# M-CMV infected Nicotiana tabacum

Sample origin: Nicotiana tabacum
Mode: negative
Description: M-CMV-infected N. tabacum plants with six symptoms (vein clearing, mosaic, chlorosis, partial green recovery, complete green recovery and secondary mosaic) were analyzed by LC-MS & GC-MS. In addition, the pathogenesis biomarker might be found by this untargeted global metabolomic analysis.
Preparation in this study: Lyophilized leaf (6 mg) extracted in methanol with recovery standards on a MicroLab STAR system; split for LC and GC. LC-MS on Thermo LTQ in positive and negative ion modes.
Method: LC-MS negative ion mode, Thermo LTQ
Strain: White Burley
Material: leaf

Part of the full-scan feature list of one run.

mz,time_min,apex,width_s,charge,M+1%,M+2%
411.5,5.81,2.2e3,7,-,-,-
694.9,5.81,2.2e3,5,-,-,-
680.7,5.81,2.1e3,3,-,-,-
933.8,5.81,1.9e3,5,-,-,-
973.0,5.81,1.5e3,4,-,-,-
980.2,5.81,1.1e3,4,-,-,-
114.1,5.81,9.8e2,7,-,-,-
470.5,5.81,9.6e2,3,-,-,-
807.7,5.81,3.2e3,6,1,65,-
781.5,5.81,2.8e3,6,-,-,-
389.2,5.81,2.6e3,4,-,-,-
794.7,5.81,2.5e3,5,-,-,-
379.5,5.81,2.3e3,3,-,-,-
747.7,5.81,1.9e3,7,-,-,-
692.7,5.81,1.8e3,6,-,-,-
496.6,5.81,1.6e3,6,-,-,-
349.4,5.81,1.5e3,2,-,-,-
757.6,5.81,1.5e3,5,-,-,-
798.8,5.81,1.3e3,5,-,-,-
657.7,5.81,1.1e3,4,-,-,-
651.6,5.81,1.0e3,4,-,-,-
200.2,5.81,6.9e2,5,-,-,-
675.2,5.82,3.2e3,2,-,-,-
100.0,5.82,2.3e3,4,-,-,-
985.5,5.82,2.1e3,4,-,-,-
520.7,5.82,2.0e3,6,-,-,-
600.0,5.82,1.4e3,4,-,-,-
975.8,5.82,1.2e3,4,-,-,-
550.8,5.82,1.0e3,3,-,-,-
935.5,5.83,3.1e3,7,-,-,-
367.4,5.83,3.1e3,4,-,-,-
915.9,5.83,2.4e3,4,-,-,-
479.6,5.83,2.3e3,10,-,-,-
895.7,5.83,2.3e3,4,-,-,-
878.9,5.83,1.7e3,4,-,-,-
427.2,5.83,1.3e3,2,-,-,-
946.7,5.83,1.1e3,5,-,-,-
989.0,5.83,1.1e3,3,-,-,-
962.6,5.83,9.7e2,4,-,-,-
439.6,5.83,9.2e2,3,-,-,-
691.4,5.83,3.6e3,4,-,-,-
919.4,5.83,3.5e3,4,-,-,-
850.8,5.83,3.3e3,3,-,-,-
677.5,5.83,2.7e3,4,-,-,-
867.5,5.83,2.3e3,7,-,-,-
787.9,5.83,2.1e3,6,-,-,-
979.6,5.83,1.7e3,6,-,-,-
211.2,5.83,1.6e3,10,-,-,-
896.2,5.83,1.6e3,2,-,-,-
928.6,5.83,1.2e3,4,-,-,-
139.1,5.83,1.1e3,21,-,-,-
370.5,5.83,1.0e3,5,-,-,-
587.7,5.83,8.6e2,4,-,-,-
733.7,5.84,3.4e3,8,-,-,-
806.5,5.84,2.9e3,4,-,-,-
809.6,5.84,2.8e3,4,-,-,-
153.1,5.84,2.6e3,4,-,-,-
495.5,5.84,2.5e3,3,-,-,-
858.7,5.84,2.4e3,5,-,-,-
180.2,5.84,2.4e3,3,-,-,-
684.0,5.84,2.3e3,8,-,-,-
981.6,5.84,2.1e3,3,-,-,-
449.4,5.84,2.0e3,4,-,-,-
685.4,5.84,1.5e3,5,-,-,-
128.1,5.84,1.4e3,13,-,-,-
521.6,5.84,1.3e3,10,-,-,-
97.9,5.84,1.2e3,4,-,-,-
932.6,5.84,1.0e3,5,-,-,-
354.1,5.85,3.6e3,3,-,-,-
818.8,5.85,3.5e3,2,-,-,-
820.9,5.85,2.9e3,5,-,-,-
265.4,5.85,2.8e3,2,-,-,-
642.2,5.85,2.6e3,3,1,50,-
836.7,5.85,2.4e3,6,-,-,-
746.6,5.85,2.4e3,5,-,-,-
391.6,5.85,2.4e3,3,-,-,-
707.6,5.85,2.3e3,3,-,-,-
885.6,5.85,1.7e3,4,-,-,-
387.3,5.85,1.6e3,5,-,-,-
215.3,5.85,1.2e3,4,-,-,-
783.7,5.86,3.3e3,3,-,-,-
141.1,5.86,3.1e3,2,-,-,-
682.8,5.86,2.9e3,7,-,-,-
771.8,5.86,2.5e3,5,-,-,-
857.7,5.86,2.2e3,4,-,-,-
434.6,5.86,2.1e3,5,-,-,-
669.4,5.86,1.9e3,4,-,-,-
326.5,5.86,1.8e3,3,-,-,-
961.4,5.86,1.2e3,8,-,-,-
987.7,5.86,1.1e3,4,-,-,-
804.9,5.86,3.5e3,4,1,72,-
613.5,5.86,3.2e3,4,-,-,-
327.5,5.86,3.0e3,3,-,-,-
663.8,5.86,2.4e3,6,-,-,-
728.7,5.86,2.4e3,5,-,-,-
523.4,5.86,2.3e3,7,-,-,-
388.8,5.86,2.1e3,6,-,-,-
936.0,5.86,2.0e3,3,-,-,-
669.8,5.86,2.0e3,8,-,-,-
868.6,5.86,1.9e3,3,-,-,-
585.8,5.86,1.5e3,4,-,-,-
975.1,5.86,1.3e3,4,-,-,-
154.1,5.86,1.0e3,3,-,-,-
913.4,5.87,3.2e3,3,-,-,-
871.6,5.87,2.9e3,7,-,-,-
801.7,5.87,2.4e3,3,-,-,-
493.5,5.87,2.0e3,6,-,-,-
610.7,5.87,1.9e3,3,-,-,-
966.9,5.87,1.8e3,5,-,-,-
579.7,5.87,1.7e3,6,-,-,-
977.2,5.87,1.6e3,3,-,-,-
901.4,5.87,1.5e3,10,-,-,-
250.3,5.87,1.1e3,15,-,-,-
349.6,5.87,1.1e3,4,-,-,-
673.6,5.88,3.7e3,8,-,-,-
355.2,5.88,3.1e3,2,-,-,-
734.9,5.88,2.8e3,4,-,-,-
335.5,5.88,2.6e3,4,-,-,-
729.7,5.88,2.6e3,8,-,-,-
369.4,5.88,2.6e3,5,-,-,-
425.6,5.88,2.5e3,3,-,-,-
959.2,5.88,2.1e3,3,-,-,-
633.8,5.88,2.0e3,3,-,-,-
953.7,5.88,1.7e3,2,-,-,-
971.9,5.88,1.7e3,6,-,-,-
507.6,5.88,1.6e3,7,-,-,-
132.2,5.88,1.5e3,6,-,-,-
85.0,5.88,1.4e3,46,-,-,-
201.2,5.88,1.3e3,8,-,-,-
491.4,5.88,1.2e3,3,-,-,-
320.6,5.88,1.1e3,3,-,-,-
936.7,5.88,3.9e3,4,-,-,-
768.6,5.88,3.1e3,4,1,55,-
865.6,5.88,3.0e3,4,1,84,-
679.0,5.88,2.8e3,5,-,-,-
969.7,5.88,2.5e3,4,-,-,-
784.1,5.88,1.4e3,7,-,-,-
948.7,5.88,1.4e3,2,-,-,-
435.4,5.88,9.2e2,4,-,-,-
960.6,5.88,8.9e2,3,-,-,-
956.7,5.89,2.0e3,6,1,65,-
705.6,5.89,1.8e3,7,-,-,-
597.5,5.89,1.5e3,4,-,-,-
585.4,5.89,1.4e3,4,-,-,-
756.5,5.89,1.4e3,7,-,-,-
853.8,5.89,1.1e3,5,-,-,-
421.5,5.89,7.2e2,4,-,-,-
696.6,5.90,3.3e3,6,1,62,-
537.0,5.90,3.3e3,2,-,-,-
625.6,5.90,2.0e3,4,-,-,-
596.4,5.90,1.8e3,8,-,-,-
909.5,5.90,1.8e3,4,1,86,-
930.7,5.90,1.3e3,4,-,-,-
893.8,5.90,1.2e3,4,-,-,-
947.9,5.90,1.0e3,4,-,-,-
170.2,5.90,9.8e2,19,-,-,-
933.4,5.90,9.6e2,4,-,-,-
147.0,5.91,3.3e3,47,-,-,-
953.3,5.91,2.7e3,2,-,-,-
651.3,5.91,1.8e3,4,-,-,-
553.5,5.91,1.5e3,7,-,-,-
810.6,5.91,1.5e3,6,-,-,-
799.6,5.91,1.4e3,5,-,-,-
679.8,5.91,1.4e3,5,-,-,-
267.4,5.91,1.4e3,9,-,-,-
130.1,5.91,1.3e3,18,-,-,-
323.2,5.91,1.2e3,3,-,-,-
462.6,5.91,1.0e3,12,-,-,-
113.0,5.91,3.4e3,51,-,-,-
537.6,5.91,2.9e3,5,-,-,-
187.2,5.91,2.7e3,7,-,-,-
935.4,5.91,2.4e3,5,-,-,-
880.1,5.91,1.7e3,7,-,-,-
235.2,5.91,1.1e3,8,-,-,-
781.5,5.92,3.3e3,4,1,46,-
540.9,5.92,3.2e3,2,-,-,-
916.9,5.92,2.5e3,4,-,-,-
664.9,5.92,2.2e3,12,-,-,-
639.5,5.92,1.6e3,4,-,-,-
338.8,5.92,1.6e3,4,-,-,-
649.8,5.92,1.4e3,8,1,60,-
209.1,5.92,9.2e2,5,-,-,-
326.5,5.92,7.7e2,10,-,-,-
992.8,5.92,7.6e2,3,-,-,-
548.6,5.92,7.4e2,5,-,-,-
968.4,5.93,1.9e3,3,-,-,-
715.7,5.93,1.5e3,3,-,-,-
610.6,5.93,1.5e3,6,-,-,-
890.5,5.93,1.4e3,7,-,-,-
725.7,5.93,1.4e3,11,-,-,-
977.6,5.93,1.0e3,4,-,-,-
879.3,5.94,3.2e3,3,-,-,-
623.8,5.94,2.3e3,5,-,-,-
764.4,5.94,2.3e3,3,-,-,-
539.5,5.94,1.3e3,3,-,-,-
994.3,5.94,1.2e3,3,-,-,-
958.5,5.94,1.2e3,4,-,-,-
188.2,5.94,1.1e3,8,-,-,-
899.1,5.94,7.9e2,6,-,-,-
972.6,5.94,7.0e2,4,-,-,-
494.6,5.94,3.8e3,2,-,-,-
527.6,5.94,3.6e3,2,-,-,-
942.6,5.94,3.1e3,6,-,-,-
872.7,5.94,2.8e3,7,-,-,-
528.6,5.94,2.8e3,2,1,38,-
502.5,5.94,2.3e3,5,-,-,-
822.5,5.94,1.7e3,3,-,-,-
858.7,5.94,1.5e3,4,-,-,-
812.6,5.94,1.3e3,2,-,-,-
309.4,5.94,1.2e3,10,-,-,-
687.8,5.94,1.1e3,8,-,-,-
439.6,5.94,9.7e2,11,-,-,-
605.9,5.94,8.3e2,11,-,-,-
207.1,5.94,6.6e2,3,-,-,-
463.8,5.94,5.0e2,3,-,-,-
923.0,5.95,3.9e3,5,-,-,-
389.1,5.95,2.9e3,16,1,32,-
969.4,5.95,1.9e3,4,-,-,-
94.0,5.95,1.4e3,4,-,-,-
337.6,5.95,1.4e3,3,-,-,-
806.6,5.95,1.4e3,5,-,-,-
611.8,5.96,1.2e3,3,-,-,-
507.0,5.96,1.1e3,4,-,-,-
305.3,5.96,9.2e2,3,-,-,-
232.2,5.96,7.8e2,7,-,-,-
552.5,5.97,2.4e3,2,-,-,-
451.6,5.97,1.4e3,6,-,-,-
852.9,5.97,1.3e3,4,-,-,-
980.8,5.97,5.7e2,4,-,-,-
329.5,5.97,2.9e3,3,-,-,-
935.1,5.97,2.3e3,3,-,-,-
885.5,5.97,1.8e3,7,-,-,-
633.3,5.97,1.8e3,5,-,-,-
808.6,5.97,1.4e3,5,-,-,-
534.7,5.97,1.1e3,7,-,-,-
635.9,5.97,8.2e2,4,-,-,-
372.8,5.98,3.8e3,10,-,-,-
780.9,5.98,1.9e3,3,-,-,-
824.9,5.98,1.8e3,6,-,-,-
823.9,5.98,1.8e3,5,-,-,-
328.6,5.98,1.8e3,5,-,-,-
859.6,5.98,1.6e3,4,-,-,-
804.9,5.98,1.4e3,5,-,-,-
756.0,5.98,1.4e3,3,-,-,-
801.9,5.98,1.2e3,4,-,-,-
571.7,5.98,1.1e3,3,-,-,-
200.2,5.98,1.0e3,8,-,-,-
211.2,5.98,9.5e2,13,-,-,-
193.2,5.98,9.1e2,3,-,-,-
827.4,5.98,7.5e2,4,-,-,-
513.3,5.99,3.4e3,7,1,41,-
575.5,5.99,3.2e3,8,1,50,-
967.2,5.99,3.1e3,5,-,-,-
954.5,5.99,2.9e3,3,-,-,-
352.7,5.99,2.8e3,6,-,-,-
969.9,5.99,1.5e3,2,1,96,-
433.1,5.99,1.2e3,4,-,-,-
535.6,5.99,1.0e3,4,-,-,-
633.9,5.99,1.0e3,2,-,-,-
983.1,5.99,9.4e2,4,-,-,-
824.4,6.00,3.3e3,4,-,-,-
371.4,6.00,2.5e3,4,-,-,-
498.5,6.00,2.1e3,3,-,-,-
90.1,6.00,2.0e3,10,-,-,-
681.7,6.00,1.3e3,9,-,-,-
132.1,6.00,1.2e3,3,-,-,-
392.5,6.00,9.9e2,2,-,-,-
830.0,6.00,9.9e2,5,-,-,-
496.7,6.00,9.1e2,4,-,-,-
465.6,6.00,8.8e2,2,-,-,-
903.7,6.00,7.9e2,5,-,-,-
393.3,6.00,7.8e2,3,-,-,-
453.6,6.00,7.7e2,3,-,-,-
323.3,6.00,5.5e2,6,-,-,-
540.9,6.00,5.2e2,4,-,-,-
674.8,6.00,2.2e3,8,-,-,-
355.3,6.00,2.1e3,2,-,-,-
890.2,6.00,1.9e3,6,-,-,-
788.5,6.00,1.7e3,4,-,-,-
806.9,6.00,1.7e3,11,-,-,-
431.4,6.00,1.6e3,5,-,-,-
265.1,6.00,9.8e2,5,-,-,-
678.2,6.00,8.9e2,5,-,-,-
670.7,6.00,7.6e2,6,-,-,-
529.8,6.00,7.2e2,4,-,-,-
963.9,6.00,7.2e2,7,-,-,-
381.5,6.01,2.0e3,4,-,-,-
547.5,6.01,2.0e3,3,-,-,-
537.7,6.01,1.7e3,4,-,-,-
424.6,6.01,1.4e3,10,-,-,-
857.6,6.01,1.3e3,3,-,-,-
197.2,6.01,9.9e2,3,-,-,-
967.6,6.02,3.3e3,5,1,70,-
407.4,6.02,2.4e3,12,-,-,-
443.5,6.02,1.5e3,11,-,-,-
611.4,6.02,1.2e3,4,-,-,-
578.3,6.02,1.1e3,3,-,-,-
494.6,6.02,1.1e3,4,-,-,-
387.3,6.02,1.0e3,3,-,-,-
503.6,6.02,9.7e2,9,-,-,-
813.6,6.02,9.5e2,5,-,-,-
303.5,6.02,5.6e2,5,-,-,-
461.6,6.03,3.3e3,6,-,-,-
88.0,6.03,2.3e3,5,-,-,-
913.9,6.03,2.2e3,4,-,-,-
449.6,6.03,1.0e3,17,-,-,-
549.7,6.03,9.4e2,4,-,-,-
959.5,6.03,7.1e2,4,-,-,-
953.5,6.03,3.2e3,6,-,-,-
479.5,6.03,1.9e3,3,-,-,-
563.8,6.03,1.7e3,2,-,-,-
610.9,6.03,1.6e3,2,-,-,-
706.7,6.03,7.5e2,5,-,-,-
538.5,6.03,7.4e2,3,-,-,-
215.2,6.03,5.9e2,6,-,-,-
956.4,6.04,2.7e3,4,-,-,-
757.6,6.04,2.4e3,5,-,-,-
929.5,6.04,2.3e3,5,1,74,-
920.9,6.04,2.3e3,5,1,88,-
898.8,6.04,2.2e3,3,-,-,-
336.6,6.04,2.1e3,10,-,-,-
935.5,6.04,1.7e3,3,-,-,-
226.3,6.04,1.7e3,7,-,-,-
810.6,6.04,1.5e3,4,-,-,-
680.8,6.04,1.5e3,4,-,-,-
429.2,6.04,1.4e3,2,-,-,-
576.8,6.04,1.3e3,4,-,-,-
809.5,6.04,1.1e3,4,-,-,-
704.7,6.04,9.6e2,7,-,-,-
867.7,6.04,8.4e2,8,-,-,-
689.3,6.04,8.3e2,4,-,-,-
539.6,6.04,7.4e2,4,-,-,-
682.9,6.05,2.8e3,8,-,-,-
567.6,6.05,2.2e3,4,-,-,-
341.3,6.05,1.4e3,9,-,-,-
390.3,6.05,1.2e3,6,-,-,-
892.3,6.05,1.0e3,4,-,-,-
856.6,6.05,9.1e2,4,-,-,-
478.6,6.05,7.7e2,4,-,-,-
114.0,6.06,1.4e3,7,-,-,-
915.1,6.06,1.3e3,4,-,-,-
393.4,6.06,3.3e3,2,-,-,-
394.6,6.06,2.4e3,3,-,-,-
860.0,6.06,2.0e3,5,-,-,-
298.5,6.06,1.9e3,4,-,-,-
148.1,6.06,1.6e3,5,-,-,-
383.0,6.06,1.6e3,8,-,-,-
822.5,6.06,1.6e3,4,-,-,-
452.7,6.06,9.5e2,5,-,-,-
607.7,6.06,9.4e2,4,-,-,-
126.1,6.06,9.3e2,3,-,-,-
335.4,6.06,6.5e2,5,-,-,-
709.2,6.07,3.1e3,4,-,-,-
665.5,6.07,2.3e3,6,-,-,-
642.9,6.07,2.0e3,5,1,54,-
952.6,6.07,1.7e3,16,-,-,-
901.3,6.07,1.5e3,14,-,-,-
871.9,6.07,1.5e3,5,-,-,-
225.2,6.07,1.5e3,4,-,-,-
515.4,6.07,1.5e3,5,-,-,-
692.8,6.07,1.4e3,11,-,-,-
641.5,6.07,1.4e3,9,-,-,-
855.5,6.07,1.1e3,7,-,-,-
189.1,6.07,1.0e3,10,-,-,-
251.2,6.07,8.8e2,2,-,-,-
118.1,6.07,7.5e2,4,-,-,-
847.8,6.08,3.2e3,4,-,-,-
914.3,6.08,2.5e3,2,-,-,-
899.0,6.08,2.3e3,2,1,60,-
698.0,6.08,1.8e3,4,-,-,-
657.5,6.08,1.1e3,6,-,-,-
569.6,6.08,7.3e2,3,-,-,-
240.2,6.08,5.7e2,4,-,-,-
632.9,6.09,2.8e3,8,-,-,-
364.5,6.09,2.6e3,4,-,-,-
825.6,6.09,2.4e3,4,-,-,-
836.9,6.09,2.1e3,8,-,-,-
587.6,6.09,1.8e3,4,-,-,-
666.0,6.09,1.7e3,10,-,-,-
630.9,6.09,1.7e3,17,-,-,-
291.4,6.09,1.3e3,5,-,-,-
828.5,6.09,1.2e3,2,-,-,-
854.9,6.09,1.2e3,5,-,-,-
535.8,6.09,1.1e3,9,-,-,-
881.7,6.09,1.1e3,3,-,-,-
400.3,6.09,3.1e3,2,-,-,-
781.5,6.09,3.1e3,6,-,-,-
879.8,6.09,1.5e3,6,-,-,-
439.6,6.09,1.2e3,4,-,-,-
979.8,6.09,8.7e2,4,-,-,-
738.7,6.09,8.5e2,3,-,-,-
957.0,6.10,2.4e3,6,-,-,-
898.8,6.10,2.2e3,3,-,-,-
425.6,6.10,1.8e3,8,-,-,-
239.1,6.10,1.7e3,3,-,-,-
641.8,6.10,1.5e3,16,-,-,-
969.1,6.10,1.5e3,5,-,-,-
983.4,6.10,7.3e2,7,-,-,-
581.5,6.10,6.3e2,4,-,-,-
648.8,6.11,2.8e3,9,1,43,-
